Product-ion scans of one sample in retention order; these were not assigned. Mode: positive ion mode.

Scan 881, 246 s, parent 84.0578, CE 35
moz = [50.9529,55.0461,59.0498,84.0580]
intensity = [4520,5533,8754,10000]

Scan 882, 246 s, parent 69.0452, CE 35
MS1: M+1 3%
moz = [62.0216,62.0288,63.0744,69.0452]
intensity = [64,59,59,10000]

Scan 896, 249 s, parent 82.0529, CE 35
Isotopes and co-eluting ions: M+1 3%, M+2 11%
moz = [53.9981,54.0345,55.0014,55.0378,58.9482,67.0295,82.0530]
intensity = [6824,5670,4815,7948,1712,1583,10000]

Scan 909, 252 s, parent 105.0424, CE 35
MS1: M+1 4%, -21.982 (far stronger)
moz = [61.0848,64.0163,64.0188,91.8626]
intensity = [2634,10000,2547,1804]

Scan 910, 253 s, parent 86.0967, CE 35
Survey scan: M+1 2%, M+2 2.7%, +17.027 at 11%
moz = [69.0704,71.0735,86.0968]
intensity = [207,3267,10000]

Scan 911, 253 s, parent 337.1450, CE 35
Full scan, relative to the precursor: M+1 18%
moz = [59.0610,126.1276,279.0923]
intensity = [10000,542,1747]

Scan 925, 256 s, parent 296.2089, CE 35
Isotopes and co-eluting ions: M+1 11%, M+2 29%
moz = [59.0498,62.0606,102.0914,202.1795,251.1841]
intensity = [856,586,1924,10000,615]

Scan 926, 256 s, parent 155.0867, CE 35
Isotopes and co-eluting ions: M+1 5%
moz = [59.0610]
intensity = [10000]

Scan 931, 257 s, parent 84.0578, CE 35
moz = [57.7618,59.0497,61.4347,61.6072,64.2635,69.7363,70.4310,71.8257,76.7498,82.2963]
intensity = [5455,10000,6635,5475,5910,5634,5728,5367,6548,5961]

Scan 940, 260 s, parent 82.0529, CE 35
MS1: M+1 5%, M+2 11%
moz = [53.9981,54.0344,55.0014,55.0378,62.0723,67.0297,82.0529]
intensity = [5278,5757,4312,9058,1697,1990,10000]

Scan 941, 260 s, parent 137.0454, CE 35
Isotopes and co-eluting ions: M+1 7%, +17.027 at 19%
moz = [54.9808,55.0455,62.0701,65.0079,70.9519,91.8636,97.0761,101.9193,120.8567,137.0454]
intensity = [158,183,149,160,152,384,190,171,189,10000]

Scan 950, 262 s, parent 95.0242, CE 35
moz = [53.9981,54.0345]
intensity = [1395,10000]

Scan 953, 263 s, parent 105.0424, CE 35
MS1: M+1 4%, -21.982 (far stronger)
moz = [52.9534,53.0718,60.0813,61.0848,62.0701,64.0163,64.0188,70.0534,71.0237,99.0603]
intensity = [1625,1900,7436,9705,1875,10000,3941,2320,1874,2048]

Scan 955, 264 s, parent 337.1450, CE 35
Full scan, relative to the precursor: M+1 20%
moz = [59.0610,279.0923]
intensity = [10000,1698]

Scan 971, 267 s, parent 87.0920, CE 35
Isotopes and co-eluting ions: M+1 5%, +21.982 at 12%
moz = [55.0623,62.0813,70.0657,72.0450,72.0768,87.0920]
intensity = [360,394,4141,318,553,10000]

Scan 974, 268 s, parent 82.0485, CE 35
moz = [53.9981,54.0345,54.9950,55.0014,55.0378,69.9725,82.0484]
intensity = [8077,4730,1823,5604,10000,2061,7911]

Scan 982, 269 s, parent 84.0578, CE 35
moz = [64.9477,72.9244,74.8821,82.0091]
intensity = [9602,8202,10000,8833]

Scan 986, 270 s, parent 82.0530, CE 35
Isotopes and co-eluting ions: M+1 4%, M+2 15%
moz = [53.9981,54.0345,54.9863,55.0014,55.0378,61.8943,82.0530]
intensity = [7360,5939,1438,6965,9746,1407,10000]

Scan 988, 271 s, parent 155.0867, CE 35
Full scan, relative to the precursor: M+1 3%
moz = [59.0610,73.0765,114.0663,114.0913]
intensity = [10000,662,433,422]

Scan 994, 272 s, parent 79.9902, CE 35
moz = [51.0105,51.9902,53.0029,54.0345,63.8330,65.4697,70.5200,73.9248]
intensity = [2015,2247,10000,2481,2231,2371,2416,2530]

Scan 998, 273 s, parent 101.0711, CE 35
moz = [59.0610,60.0450,60.0563,60.0644,60.0814,74.0970,84.0893,101.0711]
intensity = [1838,10000,3853,1544,1838,403,730,586]

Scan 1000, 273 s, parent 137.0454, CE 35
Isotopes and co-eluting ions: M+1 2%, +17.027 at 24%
moz = [56.0068,62.0550,66.8929,70.9171,91.1135,91.8618,91.8794,92.0578,94.0844,96.0446,96.8543,137.0453]
intensity = [204,191,185,204,283,375,193,291,251,334,207,10000]

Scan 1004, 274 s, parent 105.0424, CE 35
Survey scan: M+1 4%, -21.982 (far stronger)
moz = [59.0691,60.0814,61.0848,64.0164]
intensity = [1352,7136,10000,1431]

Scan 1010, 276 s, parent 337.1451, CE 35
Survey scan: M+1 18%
moz = [59.0610,279.0922]
intensity = [10000,1863]

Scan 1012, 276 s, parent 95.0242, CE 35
moz = [53.9981,54.0345]
intensity = [1041,10000]

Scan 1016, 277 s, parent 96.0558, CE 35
moz = [53.9981,54.0345,55.0014,55.0378]
intensity = [579,5806,771,10000]

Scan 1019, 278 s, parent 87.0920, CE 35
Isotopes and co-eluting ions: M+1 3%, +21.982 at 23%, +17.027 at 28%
moz = [59.0611,67.9598,70.0657,72.0769,87.0920]
intensity = [868,483,5034,618,10000]

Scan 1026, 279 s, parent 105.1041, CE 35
moz = [59.0691,60.0814,61.0847]
intensity = [969,6442,10000]

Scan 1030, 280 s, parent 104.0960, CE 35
moz = [58.0657,60.0814]
intensity = [912,10000]

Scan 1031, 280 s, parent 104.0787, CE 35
moz = [58.0657,60.0814]
intensity = [970,10000]

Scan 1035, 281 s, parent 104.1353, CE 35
moz = [58.0657,60.0814]
intensity = [917,10000]

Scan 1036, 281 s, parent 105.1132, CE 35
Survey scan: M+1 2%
moz = [59.0691,60.0814,61.0847,105.1104]
intensity = [50,434,658,10000]

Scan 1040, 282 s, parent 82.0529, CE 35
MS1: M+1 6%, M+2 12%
moz = [53.9981,54.0344,55.0014,55.0378,55.0549,56.9695,65.0391,67.0422,80.0499,82.0528]
intensity = [2823,2515,1967,4067,2610,919,1612,10000,3549,4996]

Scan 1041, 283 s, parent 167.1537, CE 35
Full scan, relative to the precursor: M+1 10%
moz = [55.0561,91.8622,121.0840,158.8047,167.1538]
intensity = [1569,1261,5693,1576,10000]

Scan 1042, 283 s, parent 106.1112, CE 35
moz = [60.0814,61.0848,70.0657,88.0760,106.1113,106.1139]
intensity = [1103,434,2747,4050,10000,4182]

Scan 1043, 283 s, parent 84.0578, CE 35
moz = [53.0030,54.9813,59.0497,61.0290,62.0578]
intensity = [4086,3491,10000,5924,3657]

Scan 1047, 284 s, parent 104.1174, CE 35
moz = [58.0657,60.0814]
intensity = [1015,10000]

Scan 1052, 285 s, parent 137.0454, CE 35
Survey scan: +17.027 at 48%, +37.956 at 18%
moz = [52.9574,55.0015,75.0403,75.9002,80.8833,91.1135,92.0580,96.0445,137.0454]
intensity = [413,528,428,394,434,482,507,1256,10000]

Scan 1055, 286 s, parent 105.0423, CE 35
moz = [59.0691,60.0814,61.0847]
intensity = [886,7465,10000]

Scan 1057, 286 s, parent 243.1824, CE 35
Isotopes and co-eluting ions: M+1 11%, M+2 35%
moz = [104.1071]
intensity = [10000]

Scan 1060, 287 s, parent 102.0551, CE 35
moz = [58.0658,60.0451,61.0290,72.0813,74.0969,87.0682]
intensity = [4238,574,9861,1666,10000,6912]

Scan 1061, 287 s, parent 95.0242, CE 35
moz = [53.9981,54.0345]
intensity = [1152,10000]

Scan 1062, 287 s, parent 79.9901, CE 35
moz = [52.1554,53.0028,54.9243,70.6097,72.0323,73.3007,73.7669,76.9748]
intensity = [2973,10000,3635,3937,4743,3402,4262,3463]

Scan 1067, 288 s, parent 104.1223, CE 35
moz = [58.0657,60.0814]
intensity = [944,10000]

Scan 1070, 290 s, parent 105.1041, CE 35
moz = [59.0691,60.0814,61.0847]
intensity = [1087,6579,10000]

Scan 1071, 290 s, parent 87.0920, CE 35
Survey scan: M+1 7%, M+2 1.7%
moz = [59.0610,61.9231,70.0656,74.0969,87.0919]
intensity = [5854,2511,3949,2881,10000]

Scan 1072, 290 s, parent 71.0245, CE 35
moz = [59.3429,59.7980,61.8776,62.1062,62.1311,65.9907,67.8752]
intensity = [7364,7788,8434,10000,7585,8216,7498]

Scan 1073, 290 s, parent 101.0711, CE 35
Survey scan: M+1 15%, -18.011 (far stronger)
moz = [59.0610,60.0450,60.0563,60.0814,84.0892]
intensity = [578,10000,1372,3215,606]

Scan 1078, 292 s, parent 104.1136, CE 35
moz = [58.0657,60.0814]
intensity = [1063,10000]

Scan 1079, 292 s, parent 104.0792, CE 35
moz = [58.0657,60.0814]
intensity = [947,10000]

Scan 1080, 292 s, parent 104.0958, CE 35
moz = [58.0657,60.0814]
intensity = [1034,10000]

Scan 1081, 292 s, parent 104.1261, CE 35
moz = [58.0657,60.0814]
intensity = [987,10000]

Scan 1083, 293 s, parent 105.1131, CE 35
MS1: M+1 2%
moz = [59.0690,60.0814,61.0847,105.1103]
intensity = [56,421,620,10000]

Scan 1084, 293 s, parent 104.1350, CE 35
moz = [58.0657,60.0814]
intensity = [910,10000]

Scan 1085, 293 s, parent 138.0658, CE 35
moz = [74.0872,91.1135]
intensity = [906,10000]

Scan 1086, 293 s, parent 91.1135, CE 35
moz = [50.0157,53.0028,60.0680,71.0564,73.0846,74.0872,91.1135]
intensity = [710,1306,1858,861,2607,10000,9912]

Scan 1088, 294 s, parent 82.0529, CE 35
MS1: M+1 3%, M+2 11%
moz = [53.9980,54.0344,55.0015,55.0378,55.0548,62.0534,65.0391,67.0422,80.0498,82.0529]
intensity = [2339,1748,1603,3727,1434,550,2820,10000,3017,2715]

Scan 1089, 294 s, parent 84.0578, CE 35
moz = [59.0497,61.0290,62.0707,79.9173]
intensity = [10000,5899,7931,5399]

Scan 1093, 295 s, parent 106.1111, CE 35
moz = [60.0814,61.0847,70.0657,88.0760,106.1113,106.1139]
intensity = [1182,363,4514,7109,10000,4224]

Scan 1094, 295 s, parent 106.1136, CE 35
moz = [60.0814,61.0848,70.0657,88.0760,106.1113,106.1139]
intensity = [1356,287,3364,5752,10000,4268]

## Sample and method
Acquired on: Thermo Q Exactive Orbitrap
Method: HILIC, positive ion mode
Run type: pooled QC
Sample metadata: sample source: Tectum; chromatography: HILIC; Thermo Accucore Amide HILIC (150 x 2.1mm, 2.6um); material: Eye tissue
Data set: Metabolomic analysis of Axon Regeneration in Xenopus laevis Tectum
Repository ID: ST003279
